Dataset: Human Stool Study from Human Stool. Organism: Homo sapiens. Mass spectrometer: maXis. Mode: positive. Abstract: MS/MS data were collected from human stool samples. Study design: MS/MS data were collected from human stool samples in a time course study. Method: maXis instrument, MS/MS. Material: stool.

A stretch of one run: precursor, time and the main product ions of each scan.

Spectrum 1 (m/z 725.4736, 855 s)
strong (>30%): 706.148 706.479 706.818 723.558 707.160 722.552
medium (5-30%): 439.298 380.751 629.376 723.342 467.295 712.759 232.109 722.654

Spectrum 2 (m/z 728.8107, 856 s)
strong (>30%): 706.482 706.151 706.817 707.144
medium (5-30%): 727.145 726.508 725.504 707.480 725.836 414.207 290.138 726.237 674.391 649.076

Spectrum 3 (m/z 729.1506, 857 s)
strong (>30%): 706.147 706.812 706.487 707.160 707.477
medium (5-30%): 726.169 727.459 726.535 727.143 726.516 726.500 725.815 633.693 726.416

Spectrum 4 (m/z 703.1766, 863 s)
strong (>30%): 438.287 447.289 409.267 505.329 380.242 679.461 563.374 496.326 389.251 525.348 467.307 175.132 525.849 621.417

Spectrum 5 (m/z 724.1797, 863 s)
strong (>30%): 706.483 706.820 409.258 467.309 467.803 447.286 244.164 438.287 496.322 525.357 561.400 583.886 186.120 389.242

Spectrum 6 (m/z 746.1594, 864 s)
strong (>30%): 738.508 470.291 344.206 202.089 467.307 706.492 431.761 275.165 469.313 487.317 623.344 700.442 737.521 447.292

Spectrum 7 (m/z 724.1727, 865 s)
strong (>30%): 706.154 409.254 438.287 467.320 371.243 438.783 706.812 409.768 108.089 409.778 273.185 706.486 679.447 545.878

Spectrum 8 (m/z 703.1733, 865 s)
strong (>30%): 467.308 409.263 438.287 380.244 438.788 496.325 447.288 389.247 525.348 505.334 175.131 467.804 621.415 679.460

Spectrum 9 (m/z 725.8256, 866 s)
strong (>30%): 725.827 706.146
medium (5-30%): 438.290 706.485 706.827 429.283 233.174 467.312 215.146 350.220 176.136 525.867 563.375 409.263

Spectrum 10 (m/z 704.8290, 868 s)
strong (>30%): 438.288 467.306 505.332 389.247 409.267 186.122 447.292 679.457 409.763 331.211 496.330 371.237 621.411 342.220

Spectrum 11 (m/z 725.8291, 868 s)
strong (>30%): 725.831
medium (5-30%): 706.153 706.489 554.359 438.290 467.815 706.814 409.268 679.463 447.294 707.149 496.830 273.188 438.773

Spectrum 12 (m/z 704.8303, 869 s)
strong (>30%): 438.285 467.305 447.287 505.331 389.249 525.342 409.264 679.463 380.242 563.375 186.122 331.201 496.326 438.779
